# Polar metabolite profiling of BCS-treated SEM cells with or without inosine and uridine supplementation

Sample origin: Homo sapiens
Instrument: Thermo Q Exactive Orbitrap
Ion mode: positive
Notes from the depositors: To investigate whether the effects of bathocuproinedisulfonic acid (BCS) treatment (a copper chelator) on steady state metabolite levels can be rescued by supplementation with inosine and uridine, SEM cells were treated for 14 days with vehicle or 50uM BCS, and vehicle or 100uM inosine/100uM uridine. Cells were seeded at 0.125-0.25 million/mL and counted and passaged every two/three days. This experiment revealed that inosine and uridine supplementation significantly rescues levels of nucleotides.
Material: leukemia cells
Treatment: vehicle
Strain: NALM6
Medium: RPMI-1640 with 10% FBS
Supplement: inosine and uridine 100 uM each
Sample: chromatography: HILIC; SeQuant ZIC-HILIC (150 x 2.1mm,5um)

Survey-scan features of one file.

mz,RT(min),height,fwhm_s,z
425.010,2.02,3.2e6,16,-
446.992,2.02,3.2e6,24,1
774.634,2.02,2.4e6,21,1
814.629,2.02,2.4e6,26,-
698.459,2.02,2.0e6,21,1
468.317,2.02,1.8e6,19,-
87.623,2.02,1.4e6,21,-
544.692,2.02,1.3e6,26,-
792.554,2.02,1.2e6,23,1
882.604,2.02,1.1e6,22,-
625.395,2.02,1.0e6,17,2
490.831,2.02,1.0e6,19,-
778.509,2.02,9.9e5,16,-
703.573,2.04,1.9e7,22,1
746.604,2.04,1.2e7,24,1
734.565,2.04,8.7e6,25,-
376.259,2.04,6.9e6,21,1
768.551,2.04,6.2e6,34,1
701.557,2.04,3.1e6,22,1
774.597,2.04,3.1e6,25,1
434.312,2.04,3.0e6,19,-
772.619,2.04,2.9e6,32,-
744.553,2.04,2.8e6,26,-
542.671,2.04,2.0e6,23,-
755.493,2.04,1.9e6,20,-
718.537,2.04,1.8e6,23,1
705.449,2.04,1.6e6,23,-
797.622,2.04,1.6e6,21,1
813.681,2.04,1.5e6,24,1
378.968,2.04,1.5e6,14,-
870.992,2.04,1.5e6,19,-
844.047,2.04,1.3e6,14,-
343.187,2.04,1.3e6,19,-
400.253,2.04,1.3e6,22,-
446.303,2.04,1.2e6,21,-
717.938,2.04,1.2e6,19,-
820.619,2.04,1.2e6,24,-
683.937,2.04,1.0e6,21,-
393.285,2.06,1.6e7,22,1
716.557,2.06,2.9e6,32,-
745.593,2.06,2.8e6,25,-
826.498,2.06,2.1e6,21,2
773.586,2.06,1.8e6,26,-
771.607,2.06,1.6e6,23,-
702.499,2.06,1.6e6,17,1
787.008,2.06,1.2e6,19,-
658.473,2.06,1.2e6,18,-
870.522,2.06,1.0e6,16,-
716.434,2.08,9.9e6,22,-
760.460,2.08,5.5e6,21,2
738.949,2.08,5.4e6,22,-
512.986,2.08,3.2e6,25,-
571.686,2.08,1.7e6,19,-
866.035,2.08,1.6e6,14,1
848.511,2.08,1.1e6,22,2
918.084,2.08,1.1e6,19,-
694.420,2.10,1.1e7,23,2
465.285,2.10,3.6e6,19,2
527.661,2.10,3.2e6,24,-
443.774,2.10,2.4e6,19,-
557.011,2.10,2.2e6,22,3
312.326,2.10,1.7e6,25,-
784.489,2.10,1.5e6,22,-
651.899,2.10,1.2e6,24,-
524.371,2.12,2.4e6,22,-
761.463,2.12,2.0e6,18,-
84.620,2.12,1.6e6,23,-
509.312,2.12,1.4e6,18,-
384.295,2.12,1.3e6,19,-
327.008,2.12,1.2e6,23,-
586.362,2.12,1.0e6,22,-
672.408,2.13,1.3e7,22,2
650.395,2.13,1.3e7,23,2
470.068,2.13,1.3e7,22,1
736.431,2.13,1.2e7,18,-
738.446,2.13,7.8e6,22,1
421.259,2.13,5.3e6,22,1
824.484,2.13,5.0e6,18,1
782.472,2.13,4.2e6,22,2
696.436,2.13,4.2e6,17,-
868.509,2.13,3.1e6,17,1
804.486,2.13,2.4e6,21,2
912.536,2.13,1.7e6,18,1
487.801,2.13,1.3e6,18,-
522.356,2.13,1.0e6,18,-
628.381,2.15,1.3e7,21,2
584.356,2.15,9.4e6,22,2
780.457,2.15,7.6e6,17,1
716.935,2.15,7.0e6,22,2
652.411,2.15,5.6e6,18,-
335.105,2.15,5.2e6,17,1
443.272,2.15,4.8e6,22,1
160.043,2.15,3.9e6,17,-
498.310,2.15,3.7e6,21,3
740.463,2.15,2.9e6,16,-
542.337,2.15,2.8e6,21,-
483.635,2.15,2.4e6,18,3
527.996,2.15,2.3e6,24,-
176.071,2.15,1.9e6,17,-
368.719,2.15,1.4e6,18,-
401.262,2.15,1.3e6,22,2
423.275,2.15,1.2e6,16,-
390.732,2.15,9.9e5,17,-
226.180,2.17,2.9e7,15,1
244.190,2.17,1.7e7,15,1
399.248,2.17,7.0e6,29,2
377.233,2.17,5.5e6,17,2
562.844,2.17,4.1e6,22,-
540.832,2.17,2.8e6,23,2
468.959,2.17,1.4e6,22,3
180.175,2.17,1.2e6,14,-
572.021,2.17,1.2e6,23,-
208.169,2.17,1.1e6,18,-
528.330,2.17,1.1e6,23,-
302.243,2.17,1.0e6,13,-
692.405,2.19,1.5e7,18,1
606.370,2.19,1.2e7,23,2
421.761,2.19,2.6e6,19,-
487.299,2.19,2.5e6,21,-
496.339,2.19,2.3e6,22,1
379.248,2.19,1.8e6,18,-
357.235,2.19,1.7e6,18,-
346.706,2.19,1.5e6,10,-
673.911,2.19,1.4e6,22,-
695.925,2.19,1.2e6,21,-
648.379,2.21,1.7e7,17,1
604.354,2.21,1.7e7,16,1
564.358,2.21,8.6e6,16,1
608.385,2.21,7.9e6,18,1
737.435,2.21,4.5e6,18,-
513.320,2.21,2.7e6,23,3
496.806,2.21,1.3e6,17,-
230.175,2.23,4.1e6,10,1
355.220,2.23,2.6e6,18,2
329.005,2.23,1.2e6,31,-
212.164,2.25,8.2e6,13,1
518.318,2.25,3.8e6,21,2
309.227,2.25,1.7e6,22,-
240.162,2.25,1.6e6,21,-
560.327,2.27,1.5e7,15,1
516.302,2.27,1.2e7,14,1
520.333,2.27,9.6e6,15,1
476.306,2.27,9.0e6,13,1
562.343,2.27,7.2e6,22,1
540.330,2.27,5.3e6,22,-
163.075,2.27,1.3e6,21,-
432.280,2.29,7.9e6,11,1
343.295,2.29,7.6e6,13,1
149.060,2.29,3.5e6,22,-
496.304,2.29,2.5e6,20,-
198.185,2.29,1.8e6,22,-
216.196,2.29,1.4e6,14,-
295.211,2.29,1.3e6,17,-
243.099,2.29,1.1e6,9,-
472.275,2.31,7.5e6,11,1
241.170,2.31,6.6e6,22,-
198.149,2.31,5.4e6,9,1
251.185,2.31,2.2e6,18,-
216.159,2.31,2.1e6,8,-
214.180,2.31,1.2e6,40,-
240.232,2.31,1.1e6,13,-
446.259,2.31,1.1e6,9,-
388.254,2.33,7.5e6,9,1
428.249,2.33,3.4e6,11,1
402.233,2.33,1.8e6,7,-
474.291,2.33,1.7e6,18,-
258.170,2.33,1.1e6,11,-
237.169,2.33,9.9e5,15,-
344.227,2.34,7.3e6,9,1
315.264,2.34,3.6e6,10,1
242.174,2.34,2.0e6,26,-
358.207,2.34,1.8e6,10,-
327.201,2.34,1.3e6,9,-
384.222,2.34,1.3e6,13,-
193.144,2.34,9.9e5,16,-
300.201,2.36,5.6e6,14,1
283.175,2.36,3.7e6,16,1
184.133,2.36,1.3e6,17,-
239.066,2.38,9.5e6,14,1
184.170,2.38,2.2e6,17,-
287.232,2.40,6.7e6,18,1
239.149,2.44,1.4e7,18,1
256.175,2.44,3.5e6,17,1
238.082,2.44,1.1e6,17,-
314.180,2.46,1.4e6,21,-
212.149,2.52,1.2e6,15,-
195.123,2.54,1.8e7,17,1
133.086,2.54,1.0e6,26,-
253.128,2.57,1.5e6,24,-
270.154,2.57,1.1e6,21,-
417.020,2.57,1.0e6,17,-
167.081,2.61,9.8e6,15,1
170.118,2.61,3.7e6,21,-
114.091,2.61,2.5e6,15,-
149.071,2.61,1.3e6,15,-
188.128,2.61,1.3e6,22,-
142.123,2.61,1.2e6,22,-
121.076,2.63,1.4e6,16,-
151.096,2.71,8.3e6,14,1
130.086,2.71,1.0e6,15,-
168.123,2.73,1.8e6,13,-
298.096,2.75,6.4e6,16,1
170.045,2.81,2.6e6,15,1
188.055,2.82,1.4e6,16,-
155.081,2.90,1.2e6,13,-
477.950,2.92,4.1e6,31,-
466.907,2.96,2.3e6,14,1
873.920,2.96,1.2e6,18,1
123.055,2.98,3.7e6,10,1
209.102,2.98,1.4e6,24,-
450.933,3.00,8.7e6,14,1
118.086,3.00,3.5e6,82,-
232.154,3.04,3.4e6,16,1
102.055,3.05,9.8e5,13,-
165.048,3.09,1.3e6,17,-
257.076,3.11,1.6e7,37,1
353.116,3.11,1.5e6,47,1
445.977,3.13,1.3e8,47,1
410.940,3.17,1.9e6,46,1
185.092,3.19,1.7e7,16,1
220.118,3.19,1.6e7,47,-
445.945,3.23,1.0e6,47,-
221.121,3.25,1.5e6,48,-
170.081,3.32,3.2e6,15,1
647.458,3.36,7.9e6,100,1
130.159,3.36,2.9e6,74,-
343.113,3.40,1.9e6,25,1
113.071,3.42,1.6e6,14,-
127.087,3.51,1.0e6,21,-
172.060,3.59,1.7e6,18,1
180.087,3.61,4.5e6,25,1
130.159,3.69,2.9e6,5,-
120.081,3.71,4.2e6,9,-
143.081,3.71,1.8e6,8,-
136.062,3.78,1.7e7,18,1
130.159,3.80,2.9e6,10,-
143.081,3.80,1.8e6,13,-
126.101,3.80,1.1e6,28,-
124.087,3.84,2.3e6,3,-
172.106,3.84,1.7e6,29,-
166.086,3.86,1.1e7,30,1
120.081,3.86,5.5e6,9,-
114.066,3.86,3.5e6,9,1
176.113,3.88,2.1e7,30,-
129.105,3.88,1.2e7,29,-
128.101,3.88,1.1e6,28,-
117.085,3.90,3.8e6,16,-
114.066,3.90,3.5e6,6,1
175.110,3.90,2.0e6,29,-
124.087,3.94,6.4e6,5,-
289.055,3.95,4.0e6,26,1
130.159,4.07,3.7e6,7,-
139.119,4.18,7.3e6,8,-
137.046,4.26,2.3e6,10,-
92.110,4.28,2.0e6,15,-
129.105,4.34,2.4e6,22,-
173.092,4.34,1.6e6,23,-
139.119,4.36,1.0e7,10,-
137.046,4.36,2.4e6,11,1
148.060,4.36,2.0e6,32,1
132.102,4.38,1.6e7,24,-
89.997,4.38,1.2e6,62,-
92.110,4.43,2.0e6,5,-
118.086,4.45,5.8e6,6,-
86.096,4.47,5.1e6,22,-
139.119,4.49,1.0e7,8,-
413.993,4.53,4.1e6,17,-
92.110,4.53,2.3e6,8,-
202.071,4.53,1.5e6,20,1
89.997,4.53,1.2e6,8,-
417.003,4.55,3.2e6,76,-
413.983,4.55,2.3e6,63,-
118.086,4.57,1.8e7,7,-
192.087,4.57,2.5e6,35,-
187.180,4.59,3.3e6,11,1
132.102,4.63,2.1e7,8,-
139.119,4.63,1.2e7,7,-
378.968,4.63,2.9e6,75,-
414.005,4.64,2.4e8,77,1
809.977,4.64,2.5e7,83,1
89.997,4.64,1.2e6,13,-
124.087,4.68,4.9e6,5,1
414.034,4.70,1.3e6,84,-
118.086,4.78,4.8e7,17,1
132.102,4.78,3.6e7,10,1
139.119,4.78,2.1e7,10,-
92.110,4.78,5.1e6,17,-
185.092,4.78,1.9e6,46,-
138.116,4.78,9.9e5,18,-
86.096,4.80,1.1e7,9,1
156.072,4.80,7.5e6,5,-
150.058,4.80,3.2e6,5,-
138.048,4.80,2.7e6,5,-
245.065,4.82,1.4e6,28,1
263.076,4.86,3.0e6,25,-
127.061,4.93,5.2e6,20,1
150.058,4.97,1.1e7,22,1
138.049,4.97,9.8e6,22,-
133.032,4.97,4.5e6,22,1
109.063,4.97,1.6e6,22,-
156.072,4.99,2.8e7,10,-
155.069,5.01,1.2e6,22,-
188.071,5.03,3.7e6,23,1
205.097,5.03,3.0e6,22,1
216.134,5.03,1.2e6,22,-
158.068,5.05,1.3e6,22,-
199.107,5.05,1.2e6,22,-
203.103,5.14,2.2e6,28,-
129.105,5.14,9.9e5,44,-
102.055,5.28,1.8e7,12,-
130.159,5.34,1.1e7,66,1
516.038,5.36,1.2e6,37,-
120.065,5.47,2.3e7,40,1
143.081,5.47,1.1e6,30,-
84.044,5.47,9.9e5,40,-
160.133,5.49,3.5e6,8,-
160.133,5.55,4.6e6,5,-
102.055,5.57,2.8e7,27,1
192.050,5.64,7.1e6,18,1
160.133,5.66,4.4e6,18,1
124.100,5.68,5.9e6,8,-
178.123,5.70,2.6e6,37,-
222.097,5.72,9.4e6,23,1
77.091,5.74,2.1e6,17,-
117.074,5.80,7.1e6,7,-
116.066,5.88,1.4e6,8,-
102.128,5.91,1.9e6,17,-
116.103,5.91,1.0e6,10,-
116.074,5.93,1.2e6,32,-
70.065,5.95,5.2e6,32,1
116.071,5.97,1.9e8,33,1
122.084,5.97,1.8e7,29,-
158.154,5.97,2.5e6,14,1
117.074,6.03,8.5e6,6,-
434.935,6.03,1.6e6,50,1
418.961,6.05,1.0e7,53,1
814.932,6.05,5.1e6,88,1
116.067,6.09,1.0e6,7,-
88.112,6.11,1.0e6,13,-
284.133,6.12,1.6e6,13,1
176.128,6.12,1.4e6,10,-
289.089,6.12,9.9e5,10,-
282.083,6.14,2.7e6,12,1
275.087,6.14,2.3e6,14,1
257.076,6.14,1.6e6,12,1
289.175,6.14,1.5e6,13,1
224.113,6.14,1.5e6,16,-
130.050,6.14,1.4e6,17,-
199.071,6.14,1.0e6,12,-
120.065,6.16,1.4e7,28,-
390.119,6.18,1.5e6,16,1
130.123,6.20,1.9e6,18,1
139.050,6.20,1.7e6,14,-
322.076,6.24,1.2e6,20,1
217.082,6.26,1.7e6,18,1
442.099,6.26,1.3e6,18,1
170.092,6.26,1.1e6,14,-
378.139,6.30,1.1e7,14,1
194.102,6.30,7.7e6,27,1
261.060,6.30,1.9e6,21,1
263.076,6.32,8.6e7,18,1
245.065,6.32,2.7e7,17,1
174.085,6.32,4.3e6,16,-
145.099,6.32,4.1e6,9,-
115.039,6.32,4.1e6,18,1
136.076,6.32,4.0e6,15,1
382.134,6.32,3.0e6,21,1
454.177,6.32,2.2e6,13,1
191.105,6.32,1.5e6,16,-
279.071,6.32,1.4e6,18,1
188.101,6.32,1.4e6,16,-
321.129,6.32,1.0e6,17,-
192.108,6.34,2.0e7,16,-
182.081,6.34,1.5e7,16,1
165.055,6.34,3.9e6,15,1
128.071,6.34,2.0e6,22,1
123.044,6.34,1.3e6,16,-
227.055,6.34,1.2e6,21,1
197.044,6.34,1.2e6,18,1
285.058,6.36,3.5e6,23,1
444.149,6.36,1.7e6,14,-
225.072,6.37,6.1e6,21,1
190.035,6.37,5.5e6,21,1
208.045,6.37,4.1e6,21,1
254.123,6.37,1.7e6,20,-
144.029,6.37,1.5e6,21,-
162.112,6.39,6.2e6,23,-
185.092,6.39,1.3e6,5,-
327.103,6.43,1.2e6,20,1
189.087,6.43,1.1e6,22,-
230.027,6.45,3.8e6,21,1
289.055,6.47,1.1e6,23,1
307.065,6.49,3.0e6,17,1
461.358,6.49,1.3e6,87,-
240.108,6.51,2.8e6,13,1
173.092,6.51,1.3e6,17,-
261.144,6.53,2.5e6,14,1
232.081,6.59,1.3e6,24,-
252.107,6.59,1.2e6,47,-
175.108,6.61,2.7e6,17,-
